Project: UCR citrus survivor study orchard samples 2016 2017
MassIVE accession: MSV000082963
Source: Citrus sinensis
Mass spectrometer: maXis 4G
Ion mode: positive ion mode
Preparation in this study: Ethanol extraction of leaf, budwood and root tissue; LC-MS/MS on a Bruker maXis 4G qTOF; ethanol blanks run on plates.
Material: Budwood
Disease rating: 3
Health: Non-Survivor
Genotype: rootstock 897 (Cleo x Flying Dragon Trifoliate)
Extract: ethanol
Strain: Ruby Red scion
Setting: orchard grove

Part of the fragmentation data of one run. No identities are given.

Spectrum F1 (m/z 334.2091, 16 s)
1) 106.0518 6
2) 116.0704 4
3) 144.0997 16
4) 154.0282 11
5) 160.0966 100
6) 175.1183 48
7) 176.1246 5
8) 219.0247 22
9) 229.0483 4
10) 242.0504 5
11) 248.9883 4
12) 251.0609 8
13) 264.0137 5
14) 266.0571 4
15) 283.0543 6
16) 292.0899 7
17) 302.1399 9
18) 334.2102 20

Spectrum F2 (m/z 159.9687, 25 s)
1) 84.9618 9
2) 96.9712 13
3) 113.9647 22
4) 114.9683 12
5) 118.9386 8
6) 125.9831 8
7) 127.0378 11
8) 131.9739 37
9) 132.0795 15
10) 136.9712 16
11) 141.9562 18
12) 142.0671 9
13) 142.9666 14
14) 142.9852 19
15) 144.9808 12
16) 148.0466 19
17) 157.0259 7
18) 158.0606 9
19) 159.9666 100

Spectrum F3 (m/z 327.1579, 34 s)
1) 136.0589 7
2) 160.1107 7
3) 177.9553 7
4) 183.0710 10
5) 203.0298 8
6) 205.0386 8
7) 211.0815 19
8) 211.9643 9
9) 212.0851 9
10) 213.0499 8
11) 217.0616 6
12) 217.0914 8
13) 225.0639 6
14) 225.0955 9
15) 226.0639 8
16) 227.0691 6
17) 227.1010 7
18) 229.0531 7
19) 231.8976 6
20) 239.0687 14
21) 241.0479 10
22) 242.0613 6
23) 253.0815 7
24) 253.1181 6
25) 255.0691 7
26) 267.0646 8
27) 271.0966 32
28) 274.9089 8
29) 280.1548 9
30) 281.1262 6
31) 282.9091 7
32) 285.1167 6
33) 297.1094 22
34) 298.1202 7
35) 325.1000 9
36) 327.1545 100

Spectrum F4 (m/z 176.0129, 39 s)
1) 80.9882 27
2) 84.9539 36
3) 122.0195 35
4) 125.0055 27
5) 150.0120 35
6) 154.9570 26
7) 156.9619 74
8) 163.0415 38
9) 176.0157 100

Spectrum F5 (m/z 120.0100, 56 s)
1) 78.9805 5
2) 96.9921 21
3) 102.0114 7
4) 115.0050 11
5) 120.0091 100

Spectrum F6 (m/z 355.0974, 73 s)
1) 85.0262 9
2) 115.0390 28
3) 117.9986 9
4) 124.0357 8
5) 129.0187 8
6) 129.0900 9
7) 132.1062 8
8) 133.0508 37
9) 145.0461 20
10) 147.0417 12
11) 149.0598 8
12) 151.0401 10
13) 155.1133 10
14) 163.0602 52
15) 177.0567 9
16) 186.0406 9
17) 201.0086 8
18) 207.0608 9
19) 210.0439 8
20) 218.9448 10
21) 220.1057 8
22) 230.9431 10
23) 231.0455 10
24) 232.0353 8
25) 240.1197 9
26) 249.0119 8
27) 259.0795 17
28) 259.9121 8
29) 292.0771 11
30) 295.0999 18
31) 297.0283 8
32) 323.0431 8
33) 327.0687 10
34) 353.0789 14
35) 353.1409 10
36) 355.0984 100

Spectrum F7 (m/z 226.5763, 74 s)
1) 98.9714 45
2) 106.0396 20
3) 110.9786 18
4) 117.0701 26
5) 131.0483 20
6) 131.0839 16
7) 142.9570 13
8) 149.0151 20
9) 151.0369 18
10) 154.0099 28
11) 155.0575 24
12) 156.9642 15
13) 158.9905 20
14) 159.0405 17
15) 162.9666 19
16) 174.9887 23
17) 175.0367 100
18) 176.0383 15
19) 177.0573 22
20) 179.0111 15
21) 181.0168 16
22) 184.9689 85
23) 185.0574 13
24) 185.9571 15
25) 185.9719 15
26) 187.0401 22
27) 187.0695 35
28) 189.0066 18
29) 190.9420 18
30) 193.0045 18
31) 195.0152 15
32) 201.0084 31
33) 202.9727 31
34) 214.0590 23
35) 215.0722 52
36) 224.0629 25

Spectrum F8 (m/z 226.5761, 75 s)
1) 84.9596 26
2) 97.0293 34
3) 105.0465 23
4) 110.9719 54
5) 119.0476 40
6) 128.9649 37
7) 133.0478 24
8) 143.0569 26
9) 147.0307 31
10) 152.0271 46
11) 158.9989 29
12) 159.9675 24
13) 161.0170 36
14) 161.9691 23
15) 164.0479 36
16) 173.0568 30
17) 175.0425 100
18) 176.9820 33
19) 177.9713 36
20) 184.9692 26
21) 187.0372 37
22) 189.0065 31
23) 191.0216 31
24) 191.9751 26
25) 194.0305 24
26) 202.9713 46
27) 203.0400 33
28) 204.9631 29
29) 207.0060 41
30) 209.0774 24
31) 209.9538 36
32) 213.0555 60
33) 214.0634 37
34) 219.7538 61
35) 225.0332 30
36) 225.0680 46

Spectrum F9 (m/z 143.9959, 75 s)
1) 84.9590 100
2) 102.9658 44
3) 117.9843 24
4) 125.9856 72
5) 134.9803 72

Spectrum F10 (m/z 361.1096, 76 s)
1) 85.0256 3
2) 105.0130 5
3) 140.0329 3
4) 151.0389 10
5) 152.0477 4
6) 161.0610 6
7) 181.0492 7
8) 191.0719 4
9) 194.0285 3
10) 194.9967 3
11) 204.0130 3
12) 209.0524 4
13) 216.1026 5
14) 246.0035 5
15) 248.9364 4
16) 252.0985 3
17) 253.9112 3
18) 255.9086 3
19) 255.9631 5
20) 266.0545 4
21) 276.9948 3
22) 286.1686 3
23) 295.0496 7
24) 295.3546 4
25) 304.0993 8
26) 304.9041 3
27) 305.0876 5
28) 308.9183 3
29) 310.8988 3
30) 317.1195 16
31) 318.1229 3
32) 335.1238 3
33) 342.9805 3
34) 344.3557 3
35) 357.0774 3
36) 361.1084 100

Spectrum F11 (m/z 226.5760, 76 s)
1) 86.0949 22
2) 105.0284 18
3) 105.0429 19
4) 117.9762 20
5) 131.0444 19
6) 135.0689 19
7) 137.0612 28
8) 140.9858 21
9) 142.0741 18
10) 142.9907 23
11) 145.0982 19
12) 161.1348 31
13) 166.9568 32
14) 170.9959 42
15) 172.0023 19
16) 174.9835 23
17) 175.0478 33
18) 177.0507 15
19) 181.0061 38
20) 183.0750 19
21) 184.9723 100
22) 187.0370 85
23) 191.0246 18
24) 201.0568 67
25) 201.0936 16
26) 202.9902 17
27) 207.9938 54
28) 209.0793 21
29) 213.0510 63
30) 214.0598 58
31) 214.0886 28
32) 214.8773 21
33) 215.0652 61
34) 215.2302 18
35) 219.0186 16
36) 219.0606 20

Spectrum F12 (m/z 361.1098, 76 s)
1) 105.0335 11
2) 106.0334 8
3) 120.0799 8
4) 122.0279 7
5) 150.9577 6
6) 151.0124 6
7) 151.0375 25
8) 151.1377 7
9) 171.1104 8
10) 182.0589 7
11) 203.0724 7
12) 203.1083 6
13) 209.0814 7
14) 213.0109 7
15) 216.9770 8
16) 217.0091 6
17) 217.0426 8
18) 227.0579 6
19) 242.8898 6
20) 244.9978 9
21) 256.9071 7
22) 263.0023 8
23) 271.0181 6
24) 292.9903 6
25) 314.1063 7
26) 314.9718 7
27) 317.1273 18
28) 318.0922 7
29) 318.8963 8
30) 325.1083 7
31) 330.6528 7
32) 341.2471 9
33) 351.1096 9
34) 359.2267 8
35) 359.2480 8
36) 361.1115 100

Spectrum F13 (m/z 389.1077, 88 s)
1) 81.0343 6
2) 85.0461 5
3) 103.0381 4
4) 105.0149 4
5) 109.0280 7
6) 115.0607 4
7) 117.0338 7
8) 127.0385 9
9) 134.0310 5
10) 145.0283 22
11) 145.0478 11
12) 148.0328 5
13) 149.0646 7
14) 150.0544 4
15) 155.0011 3
16) 159.0272 9
17) 160.0817 5
18) 165.0508 9
19) 171.0275 3
20) 171.0419 5
21) 177.0545 100
22) 178.0561 18
23) 179.0168 3
24) 179.0710 5
25) 203.0718 12
26) 207.0761 6
27) 231.0556 14
28) 246.0755 4
29) 249.0752 12
30) 250.0736 5
31) 261.0639 3
32) 267.0351 4
33) 300.1342 4
34) 314.1884 5
35) 353.0848 4
36) 372.0787 4

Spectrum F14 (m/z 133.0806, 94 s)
1) 78.0409 15
2) 84.0785 14
3) 90.9445 18
4) 103.0521 13
5) 106.0442 11
6) 112.0750 22
7) 113.9637 15
8) 117.0280 28
9) 117.0663 36
10) 119.0491 13
11) 121.0828 45
12) 124.0736 40
13) 133.0793 100

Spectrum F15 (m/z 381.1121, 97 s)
1) 81.0329 4
2) 85.0284 5
3) 86.0963 6
4) 103.0364 5
5) 105.0332 5
6) 107.0905 7
7) 127.0401 11
8) 145.0518 5
9) 163.0415 6
10) 167.1087 11
11) 174.0982 8
12) 177.0390 5
13) 187.0168 5
14) 193.0481 4
15) 195.0942 4
16) 197.0296 7
17) 208.0495 5
18) 213.2193 4
19) 223.0623 5
20) 229.0764 5
21) 231.0655 7
22) 232.1017 7
23) 244.1522 5
24) 261.1340 6
25) 302.9799 5
26) 309.0619 7
27) 317.0682 4
28) 327.3461 8
29) 327.6758 5
30) 327.9871 5
31) 331.2151 5
32) 339.0653 4
33) 346.0455 4
34) 349.1333 6
35) 379.0951 7
36) 381.1130 100

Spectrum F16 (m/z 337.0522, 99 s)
1) 81.0697 3
2) 120.9791 3
3) 145.0481 2
4) 156.0090 1
5) 177.0663 2
6) 186.0493 2
7) 186.0896 3
8) 195.0661 4
9) 195.1678 3
10) 203.1702 2
11) 215.0124 3
12) 217.0339 2
13) 219.1004 2
14) 227.9936 3
15) 231.0465 2
16) 247.0292 2
17) 265.9261 2
18) 268.9927 2
19) 289.1178 2
20) 294.9269 2
21) 302.0772 2
22) 308.9135 1
23) 312.9228 4
24) 314.9256 2
25) 315.8866 2
26) 317.1262 3
27) 324.9838 2
28) 325.9218 2
29) 327.0149 2
30) 334.9342 3
31) 335.1071 1
32) 337.0525 100

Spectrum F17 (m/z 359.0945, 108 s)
1) 85.0274 5
2) 112.9945 5
3) 153.0193 27
4) 160.0324 7
5) 163.0803 7
6) 164.9860 6
7) 170.9909 10
8) 173.1382 6
9) 187.0173 6
10) 203.0199 7
11) 229.0923 6
12) 237.0255 6
13) 237.0399 6
14) 254.0423 12
15) 255.0470 5
16) 259.0477 23
17) 263.0089 7
18) 268.0537 17
19) 268.7939 6
20) 271.0647 8
21) 288.7500 6
22) 289.0737 7
23) 310.1615 6
24) 313.0166 5
25) 318.0692 48
26) 319.0511 7
27) 319.0721 10
28) 320.0732 5
29) 327.0248 11
30) 327.0733 70
31) 336.0150 6
32) 336.0781 100
33) 337.0889 24
34) 345.0273 7
35) 348.0875 7
36) 357.1233 9

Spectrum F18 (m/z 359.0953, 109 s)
1) 83.0506 8
2) 85.0304 13
3) 121.0326 9
4) 152.9847 18
5) 153.0166 43
6) 154.9974 8
7) 161.0093 8
8) 163.0296 11
9) 179.0309 9
10) 185.0100 18
11) 189.0896 8
12) 190.0434 10
13) 195.0271 8
14) 198.9885 8
15) 215.0785 11
16) 216.9885 8
17) 219.0179 13
18) 229.0167 8
19) 230.0291 12
20) 246.0799 8
21) 254.0419 9
22) 255.0443 16
23) 259.0119 8
24) 259.0477 11
25) 268.0480 8
26) 289.0796 25
27) 294.9197 8
28) 303.1020 9
29) 309.0600 8
30) 310.9138 20
31) 318.0620 15
32) 322.0545 8
33) 327.0729 34
34) 336.0809 100
35) 345.0280 11
36) 357.1201 18

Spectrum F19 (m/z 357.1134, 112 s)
1) 84.0797 11
2) 105.0323 7
3) 117.0350 10
4) 137.0540 9
5) 145.0465 10
6) 149.0349 8
7) 177.0541 9
8) 237.1841 7
9) 242.0087 9
10) 251.0723 8
11) 252.0767 12
12) 260.0935 8
13) 271.0359 8
14) 273.1620 12
15) 276.8877 7
16) 287.0421 9
17) 287.9007 12
18) 289.0490 16
19) 297.0645 14
20) 298.8880 11
21) 299.0157 8
22) 302.7766 7
23) 302.9958 11
24) 305.0182 11
25) 313.1250 10
26) 328.1078 9
27) 330.0506 8
28) 330.0732 8
29) 330.0988 15
30) 332.4086 8
31) 333.7309 9
32) 335.1856 10
33) 336.0828 10
34) 339.0979 7
35) 355.2810 8
36) 357.1168 100

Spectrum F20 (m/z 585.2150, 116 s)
1) 131.0771 4
2) 161.0605 7
3) 167.0745 4
4) 181.0552 4
5) 203.1117 6
6) 226.0804 7
7) 229.0850 4
8) 244.0588 7
9) 245.0593 10
10) 260.2074 7
11) 262.0422 4
12) 277.0797 6
13) 281.0760 4
14) 287.0731 7
15) 323.3815 5
16) 326.9261 5
17) 345.2337 5
18) 347.0594 6
19) 347.0912 13
20) 363.8982 6
21) 390.0517 4
22) 406.9939 9
23) 411.7520 6
24) 420.9226 5
25) 423.0663 7
26) 424.0626 5
27) 427.3257 6
28) 429.0561 6
29) 430.0421 6
30) 431.2893 5
31) 458.9443 4
32) 523.2476 8
33) 547.5250 4
34) 555.2535 5
35) 573.0530 6
36) 585.2151 100

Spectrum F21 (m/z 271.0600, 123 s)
1) 103.0550 4
2) 120.0795 100
3) 121.0842 11
4) 131.0500 4
5) 144.0814 10
6) 147.0667 6
7) 159.0803 4
8) 162.0897 8
9) 165.1279 4
10) 166.0859 19
11) 167.0425 4
12) 172.0750 11
13) 188.0735 6
14) 191.0374 7
15) 196.0617 8
16) 202.0541 7
17) 202.0878 10
18) 206.0800 17
19) 207.0820 9
20) 213.9893 5
21) 220.0658 17
22) 221.0564 4
23) 222.0436 14
24) 226.0589 5
25) 226.0891 5
26) 228.0396 7
27) 228.0614 7
28) 230.0737 12
29) 238.0735 16
30) 240.0134 4
31) 240.0517 13
32) 248.0639 6
33) 252.0860 8
34) 256.1312 7
35) 264.0523 16
36) 271.0591 50

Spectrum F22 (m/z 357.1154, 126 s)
1) 86.0957 3
2) 107.0477 4
3) 121.0662 5
4) 128.0403 3
5) 131.0502 5
6) 135.0436 3
7) 138.0870 3
8) 171.1134 3
9) 173.0420 3
10) 175.0374 5
11) 177.0501 8
12) 180.0801 5
13) 194.0588 3
14) 199.0737 4
15) 201.0567 3
16) 220.0834 4
17) 265.0898 3
18) 266.0549 3
19) 271.9278 3
20) 278.0916 3
21) 279.1103 3
22) 281.0742 3
23) 294.0410 4
24) 308.0930 9
25) 313.1145 5
26) 314.0886 4
27) 323.0908 6
28) 331.0503 4
29) 331.0942 3
30) 332.2122 3
31) 337.0981 3
32) 338.0468 3
33) 344.0642 3
34) 347.1022 3
35) 355.1164 8
36) 357.1161 100

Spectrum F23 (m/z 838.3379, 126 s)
1) 146.0632 3
2) 153.0150 3
3) 180.0758 3
4) 184.0202 3
5) 197.0994 6
6) 207.0914 5
7) 212.1190 9
8) 225.1003 15
9) 235.1043 3
10) 240.1172 6
11) 251.1115 3
12) 257.1360 5
13) 264.1093 5
14) 273.0883 4
15) 285.1345 6
16) 286.1162 4
17) 286.1464 5
18) 343.0945 4
19) 388.1574 4
20) 415.1136 4
21) 426.0907 3
22) 459.2012 5
23) 528.2198 4
24) 577.1898 3
25) 591.1650 4
26) 622.2655 5
27) 657.2427 3
28) 663.2763 6
29) 664.2752 4
30) 683.2714 5
31) 692.2808 5
32) 734.2702 5
33) 802.3084 3
34) 810.3315 5
35) 820.3389 8
36) 838.3361 100

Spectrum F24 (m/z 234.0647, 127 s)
1) 85.0259 4
2) 98.9758 4
3) 123.0263 5
4) 143.0885 4
5) 146.9947 8
6) 150.0473 5
7) 159.0469 5
8) 161.0079 6
9) 162.0196 5
10) 180.0399 4
11) 189.0104 8
12) 189.0870 4
13) 190.0542 6
14) 198.9332 5
15) 200.0522 5
16) 202.0198 5
17) 207.0393 4
18) 210.0666 5
19) 215.0919 5
20) 217.1116 5
21) 219.0111 10
22) 223.0246 4
23) 225.0256 4
24) 225.0483 4
25) 231.0523 4
26) 231.1019 10
27) 231.9071 5
28) 234.0647 100

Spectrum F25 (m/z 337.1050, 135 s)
1) 85.0262 4
2) 91.0522 4
3) 101.1088 4
4) 121.0788 4
5) 127.0347 4
6) 129.0690 4
7) 137.0560 3
8) 138.0470 4
9) 145.0279 8
10) 158.9967 8
11) 177.0047 6
12) 177.0586 7
13) 178.0093 4
14) 181.0522 4
15) 186.9939 4
16) 189.0929 5
17) 193.0819 3
18) 218.9391 4
19) 219.1081 5
20) 222.0921 5
21) 224.1061 4
22) 231.0474 4
23) 235.0349 3
24) 237.0334 6
25) 238.0914 5
26) 251.0025 4
27) 282.0269 6
28) 293.0365 8
29) 294.8863 4
30) 294.9162 11
31) 305.1050 5
32) 309.0999 4
33) 319.0462 5
34) 322.1085 4
35) 325.0427 4
36) 337.1048 100

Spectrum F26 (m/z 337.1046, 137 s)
1) 107.0829 5
2) 116.9913 4
3) 121.0998 6
4) 127.0404 4
5) 128.9975 5
6) 160.0790 4
7) 181.0498 12
8) 185.0637 4
9) 186.0586 4
10) 194.0450 6
11) 207.0603 4
12) 222.0358 6
13) 226.0074 4
14) 236.9596 4
15) 249.1124 4
16) 261.1139 4
17) 266.1057 4
18) 270.0855 4
19) 271.0338 4
20) 280.0680 6
21) 284.0673 4
22) 290.0979 4
23) 294.1560 4
24) 294.9178 6
25) 295.0439 5
26) 305.1001 6
27) 306.0660 7
28) 307.9037 6
29) 313.9153 4
30) 314.0607 6
31) 314.9252 4
32) 317.0572 4
33) 326.9198 4
34) 327.0138 4
35) 330.0731 4
36) 337.1083 100

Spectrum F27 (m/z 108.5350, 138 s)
1) 83.2787 6
2) 84.5080 8
3) 87.0060 40
4) 95.7093 7
5) 97.5126 6
6) 98.5099 100
7) 98.5491 10
8) 98.6276 9

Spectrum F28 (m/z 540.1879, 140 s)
1) 85.0306 5
2) 95.0097 4
3) 127.0343 4
4) 130.0625 4
5) 145.0246 4
6) 148.8669 4
7) 149.0571 19
8) 151.0753 3
9) 153.0932 5
10) 165.0916 3
11) 167.0681 7
12) 173.0483 4
13) 177.0543 14
14) 178.0120 4
15) 181.0829 12
16) 197.0818 5
17) 209.0793 100
18) 210.0839 12
19) 235.0297 4
20) 253.2881 4
21) 281.0761 9
22) 285.1326 5
23) 331.1190 4
24) 337.1087 5
25) 368.9261 4
26) 376.8959 4
27) 390.9963 4
28) 397.4833 4
29) 413.9100 4
30) 492.2811 5
31) 497.9214 5
32) 498.4789 5
33) 498.9966 6
34) 507.5021 16
35) 510.5103 4
36) 519.0014 6

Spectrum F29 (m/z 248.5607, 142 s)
1) 86.0323 7
2) 123.0431 5
3) 124.9896 7
4) 136.0145 4
5) 141.0525 4
6) 143.0021 19
7) 146.0731 4
8) 151.0393 100
9) 152.0457 9
10) 161.0200 5
11) 162.9334 5
12) 173.0081 4
13) 175.0341 5
14) 179.0127 7
15) 180.9843 5
16) 182.9892 4
17) 185.0130 13
18) 187.0791 4
19) 193.0625 5
20) 193.0872 5
21) 196.9945 5
22) 203.0207 49
23) 203.0719 4
24) 204.0270 5
25) 204.1403 4
26) 209.0640 5
27) 211.9906 6
28) 218.1072 5
29) 221.0344 20
30) 223.0456 5
31) 223.9631 5
32) 233.0432 5
33) 237.0541 55
34) 239.0419 5
35) 244.0545 6
36) 246.0602 39

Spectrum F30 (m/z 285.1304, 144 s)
1) 99.0361 3
2) 126.9652 4
3) 133.0941 5
4) 140.0020 5
5) 151.0371 3
6) 153.0419 3
7) 160.9805 3
8) 176.0443 3
9) 177.0458 8
10) 180.8430 2
11) 181.0492 18
12) 182.0546 5
13) 203.0253 4
14) 203.0742 3
15) 216.1853 2
16) 218.9497 3
17) 219.0542 3
18) 221.0400 9
19) 224.2409 2
20) 226.0402 2
21) 227.0909 4
22) 244.9468 5
23) 246.0787 4
24) 247.2430 3
25) 252.0598 7
26) 252.1505 4
27) 252.2424 5
28) 257.1453 5
29) 261.0710 9
30) 262.9486 4
31) 264.0559 2
32) 265.0715 4
33) 273.0631 4
34) 275.0569 7
35) 283.0888 3
36) 285.1298 100

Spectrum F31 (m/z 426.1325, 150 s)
1) 119.0886 2
2) 128.0370 2
3) 136.0413 2
4) 137.0608 3
5) 140.0180 2
6) 148.0381 3
7) 152.0122 5
8) 159.0227 3
9) 160.0076 3
10) 161.0076 3
11) 163.0543 3
12) 173.0392 2
13) 174.0615 2
14) 177.9977 5
15) 178.0303 5
16) 203.0304 4
17) 204.0350 2
18) 218.9285 2
19) 219.0179 2
20) 221.0373 12
21) 222.0464 5
22) 270.0856 2
23) 288.0815 2
24) 305.0933 3
25) 306.0592 4
26) 313.9631 2
27) 322.0706 2
28) 324.0653 13
29) 325.0698 2
30) 362.7825 3
31) 380.1104 3
32) 408.1202 3
33) 409.1796 3
34) 423.0868 5
35) 424.0881 15
36) 426.1315 100

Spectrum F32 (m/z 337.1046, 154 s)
1) 81.0343 4
2) 85.0267 4
3) 116.9638 4
4) 121.0269 3
5) 122.9710 3
6) 162.0288 4
7) 167.0791 5
8) 177.0545 17
9) 182.9911 6
10) 195.0633 3
11) 205.9854 3
12) 207.0402 3
13) 207.0632 10
14) 209.0590 3
15) 212.9227 3
16) 215.0552 3
17) 231.0325 3
18) 232.0972 3
19) 241.0172 3
20) 249.1117 4
21) 253.0502 5
22) 258.8699 4
23) 276.0580 4
24) 277.0047 4
25) 277.0475 4
26) 278.9383 4
27) 289.0096 4
28) 293.0708 4
29) 296.9162 3
30) 309.2999 4
31) 312.9253 6
32) 320.9158 4
33) 324.0482 4
34) 326.9194 5
35) 335.0717 7
36) 337.1042 100

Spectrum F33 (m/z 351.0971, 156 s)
1) 110.9720 3
2) 112.9879 4
3) 124.9918 4
4) 130.9991 3
5) 142.9996 6
6) 147.0414 12
7) 153.0175 34
8) 154.0203 3
9) 158.9954 6
10) 161.0125 6
11) 170.9958 4
12) 177.0068 7
13) 185.0128 5
14) 195.0221 3
15) 201.0091 4
16) 203.0224 9
17) 219.0168 12
18) 237.0285 12
19) 246.0433 3
20) 273.0335 7
21) 273.0745 100
22) 274.0772 17
23) 287.0404 3
24) 310.0712 12
25) 319.0743 37
26) 328.0804 99
27) 329.0431 4
28) 329.0804 11
29) 347.0446 11

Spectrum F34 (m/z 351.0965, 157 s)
1) 147.0446 8
2) 153.0186 24
3) 185.0107 3
4) 203.0210 6
5) 219.0181 4
6) 237.0270 9
7) 273.0756 63
8) 274.0779 8
9) 291.0359 4
10) 310.0732 6
11) 319.0776 31
12) 328.0815 100
13) 329.0287 4
14) 329.0826 5
15) 347.0421 6

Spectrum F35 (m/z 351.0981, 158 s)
1) 143.0013 6
2) 147.0432 12
3) 153.0172 23
4) 154.0216 4
5) 161.0133 3
6) 185.0129 3
7) 189.0049 4
8) 203.0233 5
9) 219.0177 9
10) 237.0284 15
11) 255.0359 3
12) 255.0570 4
13) 273.0768 57
14) 274.0787 10
15) 291.0445 4
16) 305.0280 3
17) 310.0711 8
18) 319.0775 32
19) 320.0740 5
20) 328.0816 100
21) 329.0865 7
22) 330.0799 4
23) 347.0455 8
24) 349.1396 4

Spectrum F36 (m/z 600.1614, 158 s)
1) 85.0278 16
2) 111.0441 10
3) 129.0518 15
4) 133.0409 9
5) 140.1162 9
6) 153.0189 14
7) 207.0656 20
8) 230.0799 9
9) 232.0964 17
10) 233.0966 16
11) 237.0288 14
12) 265.1281 10
13) 273.0748 76
14) 274.0754 19
15) 287.0525 11
16) 288.0544 9
17) 295.0560 10
18) 311.0327 9
19) 329.0356 13
20) 331.1004 27
21) 347.0017 9
22) 347.0440 31
23) 348.0499 9
24) 365.0541 27
25) 387.1402 9
26) 389.0603 9
27) 446.0522 11
28) 446.1068 100
29) 447.1058 27
30) 455.1807 9
31) 457.1103 11
32) 467.1133 12
33) 473.0807 11
34) 565.7641 9
35) 575.1902 11
36) 600.1621 80

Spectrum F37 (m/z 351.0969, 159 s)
1) 127.0370 10
2) 133.0280 8
3) 142.9984 20
4) 145.0300 8
5) 147.0473 16
6) 153.0171 61
7) 161.0081 13
8) 177.0068 8
9) 177.0550 13
10) 185.0140 10
11) 193.0871 8
12) 201.0043 12
13) 203.0209 7
14) 207.0603 7
15) 209.0268 7
16) 219.0159 26
17) 221.0134 11
18) 237.0242 23
19) 243.0115 12
20) 262.0157 7
21) 265.0867 7
22) 273.0769 100
23) 281.0327 7
24) 303.0867 7
25) 310.0745 8
26) 311.0935 7
27) 319.0452 10
28) 319.0730 41
29) 323.0966 17
30) 323.8939 6
31) 326.0693 11
32) 328.0777 90
33) 329.0355 19
34) 347.0482 25
35) 349.1368 18
36) 349.2798 9

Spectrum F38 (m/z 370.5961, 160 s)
1) 117.0318 6
2) 119.0503 10
3) 127.0379 28
4) 133.0243 13
5) 137.0594 7
6) 147.0456 18
7) 165.0552 16
8) 175.0389 19
9) 177.0555 39
10) 178.0396 8
11) 192.0593 9
12) 198.0153 6
13) 202.0092 13
14) 207.0650 51
15) 209.0417 8
16) 237.0190 10
17) 250.1147 6
18) 261.0628 6
19) 263.0559 8
20) 271.7697 15
21) 288.0520 10
22) 293.0721 7
23) 294.0517 8
24) 297.0289 14
25) 305.0918 8
26) 321.1399 7
27) 326.0712 100
28) 327.1287 6
29) 327.1587 20
30) 328.7735 12
31) 335.0808 10
32) 345.0523 9
33) 345.1111 9
34) 351.1205 7
35) 354.0965 7
36) 363.0533 14

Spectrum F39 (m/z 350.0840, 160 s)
1) 95.0461 26
2) 125.0602 47
3) 127.0056 29
4) 133.0291 56
5) 153.0165 83
6) 167.0735 23
7) 173.9976 23
8) 175.0412 37
9) 177.0549 32
10) 185.0099 30
11) 197.0040 27
12) 207.0639 75
13) 209.0435 26
14) 219.0143 41
15) 223.0255 30
16) 237.0308 41
17) 243.0466 33
18) 247.1335 100
19) 248.1167 28
20) 261.0291 32
21) 273.0800 61
22) 287.0718 25
23) 290.0892 31
24) 291.0692 29
25) 296.0714 59
26) 302.0831 32
27) 305.0478 37
28) 305.0729 31
29) 308.1018 36
30) 319.0577 36
31) 323.0932 39
32) 326.0711 75
33) 328.0800 30
34) 329.0330 27
35) 335.0599 28
36) 348.2810 67

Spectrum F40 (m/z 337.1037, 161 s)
1) 76.0466 6
2) 89.0440 5
3) 97.0259 4
4) 128.9858 6
5) 147.0455 9
6) 153.0131 21
7) 158.9547 5
8) 163.0447 6
9) 165.1627 6
10) 173.0090 6
11) 177.0565 7
12) 179.0339 8
13) 185.0125 5
14) 203.0341 14
15) 211.9967 6
16) 219.0172 5
17) 221.0297 4
18) 225.0202 9
19) 225.0863 5
20) 239.0591 5
21) 253.0156 5
22) 263.0288 5
23) 273.0780 26
24) 289.0513 8
25) 291.0179 6
26) 292.0561 6
27) 303.0839 5
28) 307.0196 7
29) 310.0771 21
30) 310.1117 5
31) 319.0694 8
32) 324.0456 4
33) 327.1009 6
34) 328.0878 24
35) 334.0111 5
36) 337.1034 100
